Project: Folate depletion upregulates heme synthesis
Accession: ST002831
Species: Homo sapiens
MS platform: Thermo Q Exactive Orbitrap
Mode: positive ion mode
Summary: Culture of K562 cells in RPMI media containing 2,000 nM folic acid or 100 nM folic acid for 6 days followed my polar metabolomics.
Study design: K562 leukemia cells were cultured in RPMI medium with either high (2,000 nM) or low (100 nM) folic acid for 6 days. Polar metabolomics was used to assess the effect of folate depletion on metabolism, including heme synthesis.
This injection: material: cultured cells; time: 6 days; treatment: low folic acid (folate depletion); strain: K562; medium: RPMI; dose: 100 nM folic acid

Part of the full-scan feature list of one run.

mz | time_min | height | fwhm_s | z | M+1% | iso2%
441.788 | 1.61 | 6.5e5 | 9 | - | - | -
89.841 | 1.61 | 5.7e5 | 15 | - | - | -
930.608 | 1.61 | 5.7e5 | 9 | - | - | -
903.579 | 1.61 | 4.6e5 | 9 | - | - | -
700.528 | 1.61 | 3.0e5 | 15 | - | - | -
863.565 | 1.61 | 2.9e5 | 9 | - | - | -
804.554 | 1.65 | 1.5e6 | 15 | 1 | 53 | -
87.511 | 1.65 | 1.5e6 | 15 | - | - | -
798.599 | 1.65 | 1.4e6 | 15 | 1 | 54 | -
860.616 | 1.65 | 1.4e6 | 11 | 1 | 59 | -
818.605 | 1.65 | 1.3e6 | 13 | 1 | 42 | -
742.537 | 1.65 | 1.3e6 | 15 | 1 | 35 | -
770.567 | 1.65 | 1.3e6 | 19 | 1 | 58 | -
256.850 | 1.65 | 1.3e6 | 15 | 3 | 48 | -
830.568 | 1.65 | 1.2e6 | 15 | - | - | -
742.574 | 1.65 | 1.2e6 | 15 | 1 | 41 | -
740.523 | 1.65 | 1.2e6 | 17 | - | - | -
854.569 | 1.65 | 1.1e6 | 13 | 1 | 62 | -
820.620 | 1.65 | 1.1e6 | 13 | 1 | 42 | -
840.646 | 1.65 | 1.1e6 | 15 | 1 | 53 | -
831.572 | 1.65 | 1.1e6 | 13 | - | - | -
796.583 | 1.65 | 1.0e6 | 15 | 1 | 58 | -
86.952 | 1.65 | 1.0e6 | 13 | - | - | -
764.558 | 1.65 | 9.8e5 | 13 | 1 | 53 | -
722.511 | 1.65 | 9.7e5 | 11 | - | - | -
820.585 | 1.65 | 8.6e5 | 11 | 1 | 51 | -
84.396 | 1.65 | 8.3e5 | 15 | - | - | -
429.373 | 1.65 | 7.9e5 | 11 | - | - | -
87.176 | 1.65 | 7.7e5 | 13 | - | - | -
654.332 | 1.65 | 7.2e5 | 9 | - | - | -
778.574 | 1.65 | 7.0e5 | 15 | 1 | 63 | -
880.586 | 1.65 | 6.9e5 | 9 | 1 | 71 | -
738.506 | 1.65 | 6.5e5 | 13 | - | - | -
89.618 | 1.65 | 6.3e5 | 13 | - | - | -
822.599 | 1.65 | 6.2e5 | 13 | - | - | -
761.516 | 1.65 | 6.1e5 | 11 | - | - | -
89.954 | 1.65 | 6.0e5 | 13 | - | - | -
81.618 | 1.65 | 5.3e5 | 6 | - | - | -
818.569 | 1.65 | 4.7e5 | 13 | - | - | -
87.063 | 1.65 | 4.7e5 | 13 | - | - | -
730.572 | 1.65 | 4.6e5 | 13 | - | - | -
884.615 | 1.65 | 4.5e5 | 11 | - | - | -
824.613 | 1.65 | 4.1e5 | 9 | - | - | -
826.631 | 1.65 | 4.1e5 | 9 | - | - | -
92.732 | 1.65 | 3.8e5 | 9 | - | - | -
92.509 | 1.65 | 3.7e5 | 11 | - | - | -
98.984 | 1.65 | 3.6e5 | 17 | - | - | -
89.617 | 1.65 | 3.6e5 | 15 | - | - | -
89.729 | 1.65 | 3.6e5 | 13 | - | - | -
817.593 | 1.65 | 3.5e5 | 9 | - | - | -
87.174 | 1.65 | 3.4e5 | 13 | - | - | -
89.952 | 1.65 | 3.3e5 | 13 | - | - | -
536.166 | 1.65 | 3.3e5 | 11 | - | - | -
92.956 | 1.65 | 2.9e5 | 9 | - | - | -
87.062 | 1.65 | 2.7e5 | 13 | - | - | -
81.730 | 1.65 | 2.6e5 | 11 | - | - | -
92.844 | 1.65 | 2.6e5 | 11 | - | - | -
82.955 | 1.65 | 2.3e5 | 11 | - | - | -
92.843 | 1.65 | 2.1e5 | 11 | - | - | -
90.289 | 1.65 | 1.9e5 | 9 | - | - | -
85.170 | 1.65 | 1.8e5 | 11 | - | - | -
82.727 | 1.65 | 1.8e5 | 13 | - | - | -
82.731 | 1.65 | 1.5e5 | 11 | - | - | -
716.559 | 1.69 | 1.4e6 | 15 | 1 | 41 | -
279.159 | 1.69 | 1.1e6 | 13 | - | - | -
690.543 | 1.69 | 1.1e6 | 13 | 1 | 55 | -
84.732 | 1.69 | 9.4e5 | 15 | - | - | -
692.558 | 1.69 | 8.2e5 | 17 | 1 | 33 | -
87.509 | 1.69 | 7.9e5 | 17 | - | - | -
728.558 | 1.69 | 6.7e5 | 15 | - | - | -
761.659 | 1.69 | 6.7e5 | 17 | - | - | -
78.504 | 1.69 | 6.4e5 | 15 | - | - | -
842.661 | 1.69 | 6.3e5 | 24 | - | - | -
87.624 | 1.69 | 5.8e5 | 17 | - | - | -
859.603 | 1.69 | 5.7e5 | 11 | - | - | -
690.506 | 1.69 | 5.3e5 | 13 | - | - | -
464.373 | 1.69 | 5.2e5 | 15 | - | - | -
86.950 | 1.69 | 5.1e5 | 15 | - | - | -
822.635 | 1.69 | 4.0e5 | 15 | 1 | 57 | -
728.521 | 1.69 | 3.8e5 | 13 | - | - | -
86.727 | 1.69 | 3.4e5 | 9 | - | - | -
190.145 | 1.69 | 3.2e5 | 11 | - | - | -
87.621 | 1.69 | 2.8e5 | 13 | - | - | -
113.133 | 1.69 | 2.5e5 | 9 | - | - | -
78.614 | 1.69 | 2.3e5 | 9 | - | - | -
82.732 | 1.69 | 2.3e5 | 11 | - | - | -
81.729 | 1.69 | 2.3e5 | 11 | - | - | -
81.170 | 1.69 | 2.1e5 | 9 | - | - | -
90.290 | 1.69 | 1.9e5 | 9 | - | - | -
81.393 | 1.72 | 1.2e6 | 15 | - | - | -
84.284 | 1.72 | 1.0e6 | 17 | - | - | -
814.686 | 1.72 | 7.7e5 | 30 | - | - | -
776.583 | 1.72 | 7.7e5 | 9 | - | - | -
717.526 | 1.72 | 5.9e5 | 19 | - | - | -
300.199 | 1.72 | 5.8e5 | 9 | - | - | -
692.521 | 1.72 | 5.6e5 | 15 | - | - | -
729.591 | 1.72 | 5.4e5 | 15 | - | - | -
84.730 | 1.72 | 5.1e5 | 17 | - | - | -
741.526 | 1.72 | 5.0e5 | 17 | - | - | -
444.309 | 1.72 | 4.8e5 | 11 | - | - | -
78.174 | 1.72 | 4.2e5 | 15 | - | - | -
78.502 | 1.72 | 3.8e5 | 15 | - | - | -
664.528 | 1.72 | 3.1e5 | 11 | - | - | -
754.571 | 1.72 | 2.8e5 | 13 | - | - | -
675.543 | 1.76 | 1.4e6 | 17 | 1 | 39 | -
679.510 | 1.76 | 8.1e5 | 13 | - | - | -
785.650 | 1.76 | 7.9e5 | 22 | - | - | -
689.559 | 1.76 | 5.2e5 | 15 | - | - | -
81.504 | 1.76 | 4.5e5 | 17 | - | - | -
369.352 | 1.76 | 4.3e5 | 22 | - | - | -
287.149 | 1.76 | 4.1e5 | 9 | - | - | -
731.605 | 1.76 | 3.9e5 | 17 | - | - | -
472.340 | 1.76 | 3.5e5 | 9 | - | - | -
709.548 | 1.76 | 3.2e5 | 13 | - | - | -
146.165 | 1.76 | 3.1e5 | 13 | - | - | -
161.096 | 1.76 | 3.0e5 | 9 | - | - | -
78.173 | 1.76 | 2.7e5 | 13 | - | - | -
721.591 | 1.76 | 2.5e5 | 11 | - | - | -
199.181 | 1.76 | 2.1e5 | 11 | - | - | -
243.183 | 1.79 | 1.4e6 | 15 | 2 | 35 | -
401.341 | 1.79 | 1.1e6 | 22 | 1 | 30 | -
327.008 | 1.79 | 9.0e5 | 22 | - | - | -
329.005 | 1.79 | 8.9e5 | 19 | - | - | -
374.145 | 1.79 | 8.5e5 | 6 | - | - | -
570.356 | 1.79 | 8.2e5 | 17 | - | - | -
316.321 | 1.79 | 7.1e5 | 19 | - | - | -
332.207 | 1.79 | 5.4e5 | 11 | - | - | -
415.212 | 1.79 | 5.4e5 | 13 | - | - | -
362.759 | 1.79 | 2.6e5 | 9 | - | - | -
223.064 | 1.79 | 2.5e5 | 9 | - | - | -
460.145 | 1.83 | 1.3e6 | 11 | - | - | -
356.352 | 1.83 | 1.2e6 | 19 | 1 | 34 | -
568.340 | 1.83 | 1.1e6 | 15 | 1 | 43 | -
235.081 | 1.83 | 1.0e6 | 11 | - | - | -
203.055 | 1.83 | 8.4e5 | 17 | - | - | -
299.162 | 1.83 | 6.2e5 | 9 | - | - | -
331.002 | 1.83 | 3.9e5 | 9 | - | - | -
815.693 | 1.83 | 3.1e5 | 17 | - | - | -
403.135 | 1.83 | 2.7e5 | 9 | - | - | -
432.251 | 1.83 | 2.7e5 | 9 | - | - | -
392.155 | 1.87 | 1.4e6 | 13 | - | - | -
358.077 | 1.87 | 1.4e6 | 11 | - | - | -
393.114 | 1.87 | 1.3e6 | 11 | - | - | -
432.114 | 1.87 | 1.3e6 | 11 | - | - | -
544.340 | 1.87 | 1.0e6 | 15 | 1 | 31 | -
228.150 | 1.87 | 7.1e5 | 13 | - | - | -
241.071 | 1.87 | 6.6e5 | 11 | - | - | -
516.135 | 1.87 | 2.5e5 | 9 | - | - | -
444.150 | 1.90 | 1.5e6 | 6 | - | - | -
316.103 | 1.90 | 1.5e6 | 26 | - | - | -
169.013 | 1.90 | 1.1e6 | 9 | - | - | -
228.196 | 1.90 | 1.1e6 | 22 | - | - | -
330.337 | 1.90 | 9.2e5 | 24 | - | - | -
123.081 | 1.90 | 6.4e5 | 15 | - | - | -
546.357 | 1.90 | 5.9e5 | 13 | - | - | -
158.154 | 1.90 | 5.8e5 | 15 | - | - | -
384.093 | 1.90 | 5.8e5 | 17 | - | - | -
379.171 | 1.90 | 5.4e5 | 9 | - | - | -
468.114 | 1.90 | 5.2e5 | 13 | - | - | -
482.325 | 1.90 | 4.6e5 | 13 | - | - | -
510.356 | 1.90 | 4.4e5 | 13 | - | - | -
358.368 | 1.90 | 4.3e5 | 19 | - | - | -
480.345 | 1.90 | 3.7e5 | 11 | - | - | -
145.050 | 1.90 | 2.6e5 | 9 | - | - | -
308.134 | 1.90 | 2.3e5 | 11 | - | - | -
173.081 | 1.94 | 1.5e6 | 11 | - | - | -
314.087 | 1.94 | 1.4e6 | 32 | - | - | -
418.098 | 1.94 | 1.4e6 | 13 | - | - | -
348.129 | 1.94 | 1.3e6 | 11 | - | - | -
210.076 | 1.94 | 1.2e6 | 9 | - | - | -
319.066 | 1.94 | 1.1e6 | 11 | - | - | -
169.086 | 1.94 | 1.1e6 | 13 | - | - | -
210.040 | 1.94 | 1.1e6 | 9 | - | - | -
328.067 | 1.94 | 9.4e5 | 13 | - | - | -
402.103 | 1.94 | 9.2e5 | 17 | - | - | -
259.045 | 1.94 | 8.2e5 | 11 | - | - | -
494.325 | 1.94 | 7.3e5 | 15 | - | - | -
405.150 | 1.94 | 7.2e5 | 9 | - | - | -
328.103 | 1.94 | 6.7e5 | 28 | - | - | -
271.129 | 1.94 | 6.6e5 | 13 | - | - | -
353.098 | 1.94 | 5.5e5 | 26 | - | - | -
260.113 | 1.94 | 5.2e5 | 17 | - | - | -
391.171 | 1.94 | 5.2e5 | 11 | - | - | -
376.124 | 1.94 | 5.2e5 | 26 | - | - | -
370.114 | 1.94 | 4.7e5 | 11 | - | - | -
155.071 | 1.94 | 4.7e5 | 9 | - | - | -
383.109 | 1.94 | 4.4e5 | 13 | - | - | -
339.082 | 1.94 | 4.3e5 | 17 | - | - | -
359.145 | 1.94 | 4.2e5 | 11 | - | - | -
306.082 | 1.94 | 3.9e5 | 11 | - | - | -
248.113 | 1.94 | 3.9e5 | 9 | - | - | -
480.309 | 1.94 | 3.2e5 | 13 | - | - | -
239.066 | 1.97 | 1.4e6 | 15 | - | - | -
395.166 | 1.97 | 1.1e6 | 11 | - | - | -
303.119 | 1.97 | 9.7e5 | 13 | - | - | -
435.125 | 1.97 | 9.4e5 | 11 | - | - | -
445.145 | 1.97 | 9.2e5 | 13 | - | - | -
270.097 | 1.97 | 8.9e5 | 11 | - | - | -
338.145 | 1.97 | 7.4e5 | 13 | - | - | -
372.092 | 1.97 | 7.1e5 | 30 | - | - | -
413.119 | 1.97 | 6.4e5 | 11 | - | - | -
287.076 | 1.97 | 6.3e5 | 21 | - | - | -
370.077 | 1.97 | 6.3e5 | 22 | - | - | -
263.076 | 1.97 | 6.2e5 | 17 | - | - | -
323.145 | 1.97 | 5.7e5 | 15 | - | - | -
296.077 | 1.97 | 5.2e5 | 28 | - | - | -
116.071 | 1.97 | 4.0e5 | 9 | - | - | -
302.305 | 1.97 | 3.8e5 | 17 | - | - | -
347.145 | 1.97 | 3.8e5 | 9 | - | - | -
297.072 | 2.01 | 1.4e6 | 13 | - | - | -
315.071 | 2.01 | 1.4e6 | 13 | - | - | -
283.044 | 2.01 | 1.0e6 | 17 | - | - | -
326.087 | 2.01 | 9.9e5 | 15 | - | - | -
241.082 | 2.01 | 9.3e5 | 15 | - | - | -
116.034 | 2.01 | 8.7e5 | 9 | - | - | -
324.071 | 2.01 | 8.5e5 | 17 | - | - | -
257.066 | 2.01 | 8.2e5 | 13 | - | - | -
310.113 | 2.01 | 7.8e5 | 15 | - | - | -
360.129 | 2.01 | 7.4e5 | 13 | - | - | -
346.113 | 2.01 | 7.3e5 | 17 | - | - | -
350.145 | 2.01 | 6.9e5 | 9 | - | - | -
225.040 | 2.01 | 5.8e5 | 9 | - | - | -
408.151 | 2.01 | 5.7e5 | 13 | - | - | -
329.098 | 2.01 | 5.1e5 | 34 | - | - | -
417.151 | 2.01 | 4.4e5 | 17 | - | - | -
378.140 | 2.01 | 3.7e5 | 13 | - | - | -
520.338 | 2.01 | 3.4e5 | 17 | - | - | -
344.098 | 2.05 | 1.5e6 | 15 | - | - | -
123.008 | 2.05 | 1.3e6 | 9 | - | - | -
219.050 | 2.05 | 1.3e6 | 11 | - | - | -
342.082 | 2.05 | 1.0e6 | 15 | - | - | -
328.114 | 2.05 | 9.1e5 | 9 | - | - | -
425.177 | 2.05 | 8.6e5 | 11 | - | - | -
268.103 | 2.05 | 6.7e5 | 13 | - | - | -
385.088 | 2.05 | 6.2e5 | 9 | - | - | -
354.082 | 2.05 | 5.5e5 | 13 | - | - | -
152.034 | 2.05 | 5.2e5 | 58 | - | - | -
338.088 | 2.05 | 4.4e5 | 9 | - | - | -
238.071 | 2.05 | 3.7e5 | 11 | - | - | -
386.108 | 2.05 | 3.5e5 | 19 | - | - | -
295.150 | 2.08 | 1.5e6 | 13 | - | - | -
244.191 | 2.08 | 1.3e6 | 9 | - | - | -
271.093 | 2.08 | 1.2e6 | 73 | - | - | -
194.045 | 2.08 | 1.1e6 | 13 | - | - | -
347.109 | 2.08 | 1.0e6 | 11 | - | - | -
394.135 | 2.08 | 1.0e6 | 17 | - | - | -
284.077 | 2.08 | 9.0e5 | 32 | - | - | -
339.140 | 2.08 | 8.7e5 | 11 | - | - | -
226.035 | 2.08 | 8.0e5 | 19 | - | - | -
380.119 | 2.08 | 7.6e5 | 19 | - | - | -
211.108 | 2.08 | 7.6e5 | 15 | - | - | -
341.098 | 2.08 | 6.1e5 | 58 | - | - | -
359.108 | 2.08 | 6.0e5 | 15 | - | - | -
343.295 | 2.08 | 5.8e5 | 9 | - | - | -
280.103 | 2.08 | 5.4e5 | 15 | - | - | -
436.145 | 2.08 | 4.7e5 | 9 | - | - | -
294.060 | 2.08 | 4.6e5 | 9 | - | - | -
300.290 | 2.08 | 4.0e5 | 15 | - | - | -
299.040 | 2.08 | 3.7e5 | 9 | - | - | -
432.311 | 2.08 | 3.4e5 | 9 | - | - | -
308.134 | 2.08 | 2.9e5 | 6 | - | - | -
253.082 | 2.12 | 1.3e6 | 17 | - | - | -
169.013 | 2.12 | 1.2e6 | 15 | - | - | -
274.274 | 2.12 | 1.2e6 | 19 | - | - | -
154.050 | 2.12 | 1.0e6 | 28 | - | - | -
173.045 | 2.12 | 9.2e5 | 13 | - | - | -
154.014 | 2.12 | 8.7e5 | 9 | - | - | -
113.023 | 2.12 | 8.7e5 | 13 | - | - | -
164.034 | 2.12 | 7.2e5 | 9 | - | - | -
138.019 | 2.12 | 4.9e5 | 9 | - | - | -
419.316 | 2.12 | 4.9e5 | 9 | - | - | -
300.108 | 2.12 | 4.9e5 | 19 | - | - | -
245.066 | 2.12 | 4.7e5 | 19 | - | - | -
369.093 | 2.12 | 3.4e5 | 15 | - | - | -
308.076 | 2.12 | 3.3e5 | 13 | - | - | -
357.129 | 2.15 | 1.5e6 | 13 | - | - | -
216.050 | 2.15 | 1.5e6 | 15 | - | - | -
305.134 | 2.15 | 1.4e6 | 13 | - | - | -
151.050 | 2.15 | 1.4e6 | 11 | - | - | -
188.092 | 2.15 | 1.3e6 | 17 | - | - | -
358.114 | 2.15 | 1.1e6 | 30 | - | - | -
330.082 | 2.15 | 1.0e6 | 32 | - | - | -
180.029 | 2.15 | 9.9e5 | 15 | - | - | -
88.039 | 2.15 | 9.3e5 | 11 | - | - | -
241.034 | 2.15 | 9.0e5 | 17 | - | - | -
251.066 | 2.15 | 7.7e5 | 21 | - | - | -
194.118 | 2.15 | 6.7e5 | 9 | - | - | -
217.071 | 2.15 | 6.1e5 | 11 | - | - | -
430.098 | 2.15 | 5.9e5 | 17 | - | - | -
331.066 | 2.15 | 4.9e5 | 9 | - | - | -
273.061 | 2.19 | 1.5e6 | 13 | - | - | -
213.040 | 2.19 | 1.4e6 | 15 | - | - | -
377.156 | 2.19 | 1.4e6 | 11 | - | - | -
233.077 | 2.19 | 1.1e6 | 9 | - | - | -
231.050 | 2.19 | 1.1e6 | 9 | - | - | -
146.045 | 2.19 | 9.7e5 | 9 | - | - | -
132.066 | 2.19 | 9.5e5 | 13 | - | - | -
269.113 | 2.19 | 9.4e5 | 15 | - | - | -
174.040 | 2.19 | 7.5e5 | 9 | - | - | -
293.077 | 2.19 | 7.1e5 | 30 | - | - | -
255.061 | 2.19 | 6.2e5 | 21 | - | - | -
313.055 | 2.19 | 6.2e5 | 11 | - | - | -
287.124 | 2.19 | 5.6e5 | 11 | - | - | -
299.087 | 2.19 | 5.3e5 | 47 | - | - | -
261.108 | 2.19 | 4.9e5 | 11 | - | - | -
296.040 | 2.19 | 3.3e5 | 11 | - | - | -
148.097 | 2.22 | 1.5e6 | 11 | - | - | -
301.103 | 2.22 | 1.4e6 | 15 | - | - | -
289.056 | 2.22 | 1.4e6 | 9 | - | - | -
291.071 | 2.22 | 1.4e6 | 11 | - | - | -
276.108 | 2.22 | 1.4e6 | 21 | - | - | -
318.082 | 2.22 | 1.3e6 | 26 | - | - | -
178.071 | 2.22 | 1.3e6 | 26 | - | - | -
182.081 | 2.22 | 1.3e6 | 9 | - | - | -
156.066 | 2.22 | 1.3e6 | 11 | - | - | -
165.066 | 2.22 | 1.2e6 | 9 | - | - | -
257.077 | 2.22 | 1.2e6 | 19 | - | - | -
378.103 | 2.22 | 1.2e6 | 19 | - | - | -
407.130 | 2.22 | 1.2e6 | 9 | - | - | -
197.045 | 2.22 | 1.1e6 | 13 | - | - | -
287.087 | 2.22 | 1.1e6 | 15 | - | - | -
313.103 | 2.22 | 1.0e6 | 17 | - | - | -
285.108 | 2.22 | 9.9e5 | 32 | - | - | -
286.056 | 2.22 | 9.4e5 | 17 | - | - | -
304.066 | 2.22 | 9.4e5 | 11 | - | - | -
334.113 | 2.22 | 9.1e5 | 30 | - | - | -
327.119 | 2.22 | 9.1e5 | 11 | - | - | -
168.066 | 2.22 | 8.9e5 | 39 | - | - | -
333.129 | 2.22 | 8.8e5 | 28 | - | - | -
255.097 | 2.22 | 8.0e5 | 26 | - | - | -
241.119 | 2.22 | 7.9e5 | 13 | - | - | -
297.061 | 2.22 | 7.8e5 | 9 | - | - | -
158.081 | 2.22 | 7.5e5 | 19 | - | - | -
265.082 | 2.22 | 7.4e5 | 17 | - | - | -
315.119 | 2.22 | 7.3e5 | 24 | - | - | -
327.082 | 2.22 | 7.0e5 | 34 | - | - | -
311.087 | 2.22 | 6.9e5 | 36 | - | - | -
374.108 | 2.22 | 6.7e5 | 34 | - | - | -
363.140 | 2.22 | 6.4e5 | 9 | - | - | -
245.077 | 2.22 | 6.2e5 | 9 | - | - | -
297.108 | 2.22 | 5.9e5 | 28 | - | - | -
138.055 | 2.22 | 5.8e5 | 13 | - | - | -
815.636 | 2.22 | 4.9e5 | 13 | - | - | -
268.082 | 2.22 | 4.6e5 | 32 | - | - | -
237.087 | 2.22 | 4.6e5 | 15 | - | - | -
371.108 | 2.22 | 4.1e5 | 30 | - | - | -
279.061 | 2.22 | 3.9e5 | 9 | - | - | -
213.051 | 2.26 | 1.5e6 | 13 | - | - | -
288.071 | 2.26 | 1.5e6 | 32 | - | - | -
126.055 | 2.26 | 1.5e6 | 11 | - | - | -
256.045 | 2.26 | 1.4e6 | 11 | - | - | -
227.103 | 2.26 | 1.4e6 | 15 | - | - | -
90.055 | 2.26 | 1.2e6 | 9 | - | - | -
352.087 | 2.26 | 1.1e6 | 11 | - | - | -
295.092 | 2.26 | 1.0e6 | 32 | - | - | -
269.077 | 2.26 | 1.0e6 | 24 | - | - | -
343.113 | 2.26 | 9.9e5 | 28 | - | - | -
323.124 | 2.26 | 9.2e5 | 11 | - | - | -
117.055 | 2.26 | 8.7e5 | 11 | - | - | -
271.045 | 2.26 | 8.7e5 | 9 | - | - | -
134.081 | 2.26 | 8.5e5 | 9 | - | - | -
310.092 | 2.26 | 7.8e5 | 11 | - | - | -
123.055 | 2.26 | 7.6e5 | 11 | - | - | -
324.108 | 2.26 | 7.6e5 | 9 | - | - | -
230.102 | 2.26 | 7.2e5 | 26 | - | - | -
317.098 | 2.26 | 7.2e5 | 26 | - | - | -
342.082 | 2.26 | 7.1e5 | 15 | - | - | -
346.077 | 2.26 | 6.8e5 | 21 | - | - | -
315.082 | 2.26 | 6.7e5 | 11 | - | - | -
157.050 | 2.26 | 6.6e5 | 17 | - | - | -
355.114 | 2.26 | 6.5e5 | 19 | - | - | -
254.077 | 2.26 | 6.4e5 | 13 | - | - | -
345.129 | 2.26 | 6.2e5 | 30 | - | - | -
319.114 | 2.26 | 6.2e5 | 26 | - | - | -
387.103 | 2.26 | 5.9e5 | 17 | - | - | -
267.098 | 2.26 | 5.8e5 | 36 | - | - | -
306.082 | 2.26 | 5.8e5 | 13 | - | - | -
391.135 | 2.26 | 5.5e5 | 32 | - | - | -
268.045 | 2.26 | 5.4e5 | 28 | - | - | -
317.050 | 2.26 | 5.3e5 | 11 | - | - | -
215.056 | 2.26 | 5.1e5 | 24 | - | - | -
392.119 | 2.26 | 4.8e5 | 11 | - | - | -
308.097 | 2.26 | 4.7e5 | 7 | - | - | -
308.088 | 2.26 | 4.6e5 | 8 | - | - | -
383.109 | 2.26 | 4.0e5 | 11 | - | - | -
217.082 | 2.30 | 1.3e6 | 13 | - | - | -
335.061 | 2.30 | 9.9e5 | 9 | - | - | -
171.040 | 2.30 | 9.0e5 | 9 | - | - | -
404.119 | 2.30 | 8.4e5 | 17 | - | - | -
153.030 | 2.30 | 7.1e5 | 9 | - | - | -
190.108 | 2.30 | 5.7e5 | 17 | - | - | -
227.139 | 2.30 | 5.1e5 | 21 | - | - | -
336.109 | 2.30 | 4.7e5 | 13 | - | - | -
189.059 | 2.30 | 3.7e5 | 11 | - | - | -
270.108 | 2.30 | 3.7e5 | 21 | - | - | -
322.077 | 2.33 | 1.3e6 | 15 | - | - | -
343.006 | 2.33 | 9.2e5 | 11 | - | - | -
183.040 | 2.33 | 8.6e5 | 17 | - | - | -
333.093 | 2.33 | 7.8e5 | 13 | - | - | -
255.014 | 2.33 | 7.4e5 | 11 | - | - | -
